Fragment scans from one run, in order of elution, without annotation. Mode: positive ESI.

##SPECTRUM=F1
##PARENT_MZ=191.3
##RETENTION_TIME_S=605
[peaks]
{191.3, 1.000}
{131.2, 0.426}
{163.3, 0.309}
{106.1, 0.263}
{145.2, 0.254}
{191.3, 0.198}
{91.1, 0.193}
{173.5, 0.163}
{173.3, 0.146}
{125.2, 0.133}
{117.2, 0.129}
{191.3, 0.112}
{105.2, 0.107}
{150.1, 0.104}
{79.1, 0.095}
{107.2, 0.092}
{93.2, 0.091}
{55.1, 0.086}
{163.2, 0.081}
{69.1, 0.059}
{128.1, 0.055}
{59.0, 0.049}
{63.0, 0.046}

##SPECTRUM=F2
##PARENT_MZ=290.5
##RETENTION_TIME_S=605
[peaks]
{290.6, 1.000}
{227.4, 0.251}
{241.4, 0.157}
{209.3, 0.140}
{163.3, 0.075}
{139.2, 0.067}
{167.3, 0.064}
{191.3, 0.064}
{272.6, 0.060}
{88.2, 0.049}
{181.3, 0.032}
{106.2, 0.031}
{145.2, 0.029}
{290.5, 0.028}
{70.1, 0.027}
{195.3, 0.026}

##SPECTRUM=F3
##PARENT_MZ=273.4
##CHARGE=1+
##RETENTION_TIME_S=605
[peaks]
{227.4, 1.000}
{209.3, 0.884}
{163.3, 0.475}
{191.3, 0.399}
{139.2, 0.347}
{167.3, 0.346}
{181.3, 0.171}
{145.2, 0.171}
{241.4, 0.163}
{273.5, 0.149}
{121.2, 0.137}
{135.3, 0.109}
{195.3, 0.104}
{95.2, 0.100}
{97.2, 0.095}
{113.2, 0.083}
{69.1, 0.070}

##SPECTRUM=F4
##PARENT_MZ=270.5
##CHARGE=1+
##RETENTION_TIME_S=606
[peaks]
{270.5, 1.000}
{230.5, 0.309}
{88.2, 0.226}
{57.1, 0.126}
{58.1, 0.112}
{71.2, 0.078}
{189.3, 0.048}
{207.3, 0.037}
{161.3, 0.037}
{85.2, 0.036}
{70.1, 0.035}
{95.2, 0.029}
{81.2, 0.027}
{133.2, 0.026}
{147.3, 0.025}
{102.2, 0.025}

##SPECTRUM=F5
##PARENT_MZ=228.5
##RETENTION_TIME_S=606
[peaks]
{228.5, 1.000}
{130.3, 0.634}
{99.1, 0.337}
{228.4, 0.124}
{57.1, 0.108}
{71.1, 0.083}
{60.1, 0.082}
{133.2, 0.058}
{147.3, 0.053}
{71.2, 0.037}
{81.2, 0.037}
{95.2, 0.034}
{173.5, 0.034}
{151.3, 0.033}
{120.1, 0.033}
{119.2, 0.031}
{109.2, 0.030}
{126.1, 0.027}
{143.1, 0.026}

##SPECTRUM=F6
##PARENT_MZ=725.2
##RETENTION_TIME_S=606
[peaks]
{288.6, 1.000}
{244.5, 0.425}
{289.6, 0.223}
{230.5, 0.208}
{245.5, 0.092}
{725.2, 0.045}
{214.5, 0.044}

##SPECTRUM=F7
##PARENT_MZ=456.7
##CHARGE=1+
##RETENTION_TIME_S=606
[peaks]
{407.6, 1.000}
{379.6, 0.555}
{439.6, 0.549}
{389.5, 0.504}
{421.6, 0.482}
{347.5, 0.481}
{407.6, 0.448}
{389.6, 0.441}
{421.6, 0.430}
{375.5, 0.427}
{361.5, 0.387}
{329.5, 0.376}
{365.5, 0.327}
{287.4, 0.322}
{319.5, 0.302}
{315.4, 0.282}
{439.7, 0.215}

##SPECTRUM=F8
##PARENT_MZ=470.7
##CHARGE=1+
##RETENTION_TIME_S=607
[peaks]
{423.6, 1.000}
{423.6, 0.615}
{405.6, 0.557}
{363.5, 0.485}
{437.7, 0.439}
{391.6, 0.434}
{391.5, 0.411}
{395.6, 0.379}
{405.6, 0.375}
{373.5, 0.373}
{437.6, 0.327}
{377.5, 0.318}
{455.6, 0.312}
{455.7, 0.309}
{345.5, 0.290}
{381.6, 0.287}
{377.6, 0.265}
{303.4, 0.264}

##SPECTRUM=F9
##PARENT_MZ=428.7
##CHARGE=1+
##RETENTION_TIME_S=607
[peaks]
{379.6, 1.000}
{181.3, 0.936}
{361.5, 0.827}
{347.5, 0.688}
{301.4, 0.683}
{333.5, 0.678}
{319.5, 0.581}
{393.6, 0.512}
{259.4, 0.488}
{287.4, 0.484}
{273.4, 0.473}
{411.6, 0.468}
{379.5, 0.446}
{351.5, 0.415}
{241.4, 0.335}
{319.4, 0.331}
{428.7, 0.240}

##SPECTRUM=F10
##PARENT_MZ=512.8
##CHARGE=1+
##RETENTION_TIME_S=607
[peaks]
{463.7, 1.000}
{445.6, 0.536}
{477.7, 0.491}
{495.7, 0.480}
{431.6, 0.419}
{464.7, 0.396}
{403.6, 0.378}
{463.6, 0.363}
{435.6, 0.362}
{385.5, 0.348}
{417.6, 0.307}
{495.7, 0.299}
{477.7, 0.289}
{463.7, 0.279}
{445.7, 0.275}
{421.6, 0.269}
{357.5, 0.259}
{413.6, 0.236}
{403.5, 0.218}
{446.6, 0.216}
{496.7, 0.200}
{343.5, 0.198}
{325.5, 0.196}
{449.6, 0.193}
{371.5, 0.192}
{478.7, 0.178}
{459.7, 0.176}
{449.7, 0.168}
{481.7, 0.165}
{495.8, 0.152}
{478.7, 0.145}
{464.7, 0.128}

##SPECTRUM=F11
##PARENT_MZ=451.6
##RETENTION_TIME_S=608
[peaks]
{451.6, 1.000}
{403.6, 0.623}
{451.7, 0.401}
{435.6, 0.364}
{417.6, 0.344}
{357.5, 0.320}
{343.5, 0.301}
{385.5, 0.269}
{325.5, 0.260}
{297.4, 0.246}
{375.6, 0.226}
{299.4, 0.220}
{173.5, 0.215}
{419.6, 0.210}
{359.5, 0.193}
{341.5, 0.188}
{283.4, 0.183}
{435.7, 0.121}
{451.8, 0.120}

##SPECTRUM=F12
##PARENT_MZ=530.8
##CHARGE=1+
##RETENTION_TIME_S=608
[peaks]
{483.7, 1.000}
{515.7, 0.879}
{451.6, 0.650}
{501.7, 0.597}
{181.3, 0.512}
{247.3, 0.507}
{423.6, 0.483}
{433.6, 0.470}
{81.2, 0.466}
{109.2, 0.460}
{401.6, 0.456}
{223.3, 0.455}
{97.2, 0.450}
{193.3, 0.436}
{391.5, 0.413}
{373.5, 0.412}
{466.6, 0.411}
{515.8, 0.410}
{257.4, 0.408}
{349.5, 0.407}
{484.7, 0.378}
{516.7, 0.377}
{497.7, 0.364}
{465.7, 0.346}
{483.7, 0.322}
{497.7, 0.312}

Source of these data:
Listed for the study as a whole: Synechococcus, environmental samples
MS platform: Orbitrap ID-X
Preparation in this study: Solid-phase extraction (PPL) of marine DOM and algal extracts; LC-MS/MS on Orbitrap ID-X, positive mode, data-dependent MS2.
Extract: PPL solid-phase extraction
Method: Orbitrap ID-X, positive mode, MS2
Project: DOM Interlab-LCMS 2021 - lab13
MassIVE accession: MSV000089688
